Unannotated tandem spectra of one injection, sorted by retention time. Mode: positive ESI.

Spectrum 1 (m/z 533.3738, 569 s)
98.8841 11
160.0039 10
170.0119 10
171.0866 10
177.0897 13
231.1043 11
243.1386 11
254.1553 13
272.1125 10
277.0729 10
281.1670 56
282.1745 18
289.1745 10
309.1986 17
310.2025 17
317.1721 10
329.2935 10
344.2041 10
417.3043 11
422.2361 11
435.2481 17
436.2519 16
437.2654 16
437.3177 13
438.2925 12
449.2339 13
463.2414 56
464.2486 15
494.2728 12
504.8458 11
508.2358 14
509.2855 100
521.2495 39
522.2504 17
531.3627 30
533.3732 75

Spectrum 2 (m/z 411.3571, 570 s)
95.0835 43
105.0686 21
107.0837 62
109.0995 69
119.0839 67
121.0995 48
123.1159 30
133.0995 56
135.1147 80
137.1302 17
147.1151 83
149.1300 59
159.1138 33
161.1302 71
162.1358 24
163.1461 46
175.1451 100
176.1496 30
177.1604 59
187.1448 57
189.1616 81
191.1769 56
193.1567 18
201.1610 66
203.1765 73
205.1882 17
215.1753 39
217.1915 38
229.1916 19
243.2071 31
245.2232 17
269.2255 20
271.2375 17
283.2402 22
393.3463 28
411.3578 43

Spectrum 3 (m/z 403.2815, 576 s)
88.9130 8
91.0512 8
109.1091 8
145.0067 8
149.1347 6
155.0105 6
158.1103 7
159.1142 6
167.1463 7
174.0075 7
187.1418 6
196.9502 6
201.0863 6
208.0945 9
209.0792 7
212.9193 8
220.9809 6
230.9979 6
246.9216 11
257.0346 6
266.1510 7
281.1371 7
295.1626 7
313.1425 6
319.1913 26
320.0742 7
320.1888 6
323.2577 7
327.1218 7
331.9534 6
337.2057 20
343.2616 7
344.2261 7
345.2410 6
400.3742 6
403.2804 100

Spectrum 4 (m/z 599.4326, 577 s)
107.0957 3
108.0441 3
137.0932 3
140.0660 3
149.0972 3
157.0981 4
164.9410 3
166.0944 3
175.1342 3
180.7821 3
183.1093 3
213.1659 3
228.1037 3
263.1566 3
282.1345 3
283.0336 4
301.1453 3
309.2952 3
319.0614 3
319.1218 3
319.1931 48
320.1983 9
321.2049 4
321.2401 4
324.2699 3
332.1055 4
337.2043 100
338.2078 21
339.1299 3
339.2106 3
346.2796 3
355.2123 13
357.2488 3
445.2553 3
596.3978 3
599.4238 4

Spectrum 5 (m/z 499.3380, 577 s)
111.0419 4
121.1005 4
147.0123 5
170.0033 3
170.9558 4
179.1794 4
195.0773 4
203.1946 4
208.1346 4
209.0907 3
221.0590 4
222.0561 3
224.1998 4
229.1948 3
233.0689 3
233.1509 4
237.0582 3
277.0791 4
300.0903 3
301.2001 4
304.1777 5
328.2228 3
337.1963 4
385.2430 3
424.1230 3
437.3195 3
450.3217 3
454.3378 3
465.3720 5
472.6701 4
481.3247 5
481.4137 4
482.3287 4
496.3733 3
497.3536 3
499.3370 100

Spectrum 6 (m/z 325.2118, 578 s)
95.0857 56
105.0730 61
109.0630 72
111.0755 62
111.1215 61
113.0619 66
119.0835 68
121.0655 52
123.1147 53
125.1343 57
144.9565 56
145.0594 52
147.1159 66
150.1378 58
154.9619 59
161.0961 100
161.1280 84
162.1334 65
162.2056 63
163.1476 58
166.1533 57
187.9039 53
189.0993 54
190.1723 69
199.0227 67
210.8736 65
219.0774 55
219.1833 62
221.8784 62
246.2286 74
247.2320 65
257.1454 53
275.0875 53
293.2090 59
307.2059 68
310.8072 61

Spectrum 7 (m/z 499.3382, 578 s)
101.0214 4
137.0943 4
155.0188 4
159.1276 4
161.1340 3
164.1506 4
167.1104 4
176.0719 4
185.0754 4
189.1621 4
207.1728 4
217.0872 4
233.1600 4
238.0354 3
255.9578 4
257.2378 4
258.0674 4
261.0360 4
266.0538 4
277.0592 3
289.2233 5
305.1457 4
315.2560 4
326.0908 4
331.1571 4
335.1662 5
339.2617 4
349.2228 5
355.2326 3
397.3334 4
439.3712 4
481.3279 11
496.3211 3
497.2859 9
497.3589 6
499.3389 100

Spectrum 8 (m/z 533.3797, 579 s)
120.0768 9
129.9765 8
131.0893 7
134.0739 7
136.0768 7
141.0039 8
149.0972 12
165.0917 9
213.0470 7
226.2539 7
238.1367 7
238.1796 8
239.8914 8
247.1640 14
253.1374 10
273.2246 7
277.2214 10
279.1574 13
281.1711 49
282.1145 7
282.1763 8
299.1613 7
309.1999 44
311.2239 8
312.2313 7
325.2191 7
388.1041 9
388.3162 9
395.2638 7
403.3867 10
442.2133 7
499.3813 8
509.2910 16
530.3594 7
531.3611 15
533.3797 100

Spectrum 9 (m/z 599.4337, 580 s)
97.9681 4
109.1004 4
148.0480 4
159.1057 6
167.8254 4
176.9892 4
177.0597 4
201.0468 4
221.1535 4
227.1440 4
231.2093 5
234.9145 4
240.1993 4
240.9300 4
247.2363 5
303.1957 5
319.1940 53
320.1964 12
322.2256 4
323.1912 4
328.2444 5
335.1662 4
337.2027 100
338.2089 26
339.2006 4
355.2160 11
357.2360 6
359.2375 4
415.0757 4
443.2546 5
448.3033 4
461.2659 4
507.3909 4
564.3594 5
580.4427 4
597.4074 5

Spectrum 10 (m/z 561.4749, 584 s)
107.0813 55
109.0973 53
119.0824 42
121.1002 49
133.0965 56
135.1151 40
137.1302 42
145.0858 71
147.1145 50
149.1319 39
151.1448 42
155.0090 56
163.1109 48
169.1140 36
175.1448 37
179.1368 55
179.1765 50
181.1528 54
189.1596 50
211.1697 35
245.2206 46
246.2202 39
251.1910 45
263.2299 72
279.1487 40
279.2285 51
280.2279 35
293.2372 67
307.2568 43
321.2655 40
343.2568 35
391.3451 37
525.4535 57
543.4713 36
559.3828 96
561.4681 100

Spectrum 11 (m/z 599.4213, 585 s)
109.0941 10
111.0753 9
117.0938 11
128.9810 9
133.0994 9
134.0597 11
154.0298 10
159.1111 11
161.1257 10
165.0858 12
197.1081 10
219.1366 11
233.0582 10
235.1476 11
237.1544 9
241.0456 9
301.1355 11
307.1255 10
319.1867 76
320.1920 29
321.1818 10
331.2012 10
333.1357 9
335.1523 9
337.1990 100
338.2025 26
339.2089 10
353.2166 9
355.2080 13
362.3074 9
363.2387 9
389.2491 9
403.2749 9
443.2398 11
482.0979 10
597.3481 9

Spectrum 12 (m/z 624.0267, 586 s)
393.9652 3
413.9727 3
415.9665 3
455.9793 3
475.9856 3
477.9837 5
539.9993 14
558.0090 5
622.0230 100
624.0270 2

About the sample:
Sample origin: Homo sapiens
Acquired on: maXis
Preparation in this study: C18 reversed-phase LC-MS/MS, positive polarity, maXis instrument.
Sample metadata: method: C18 LC-MS/MS, positive mode, maXis; clinical group: inflammatory bowel disease; material: stool
Project: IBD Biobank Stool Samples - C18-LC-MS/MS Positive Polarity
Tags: Human, IBD, Stool
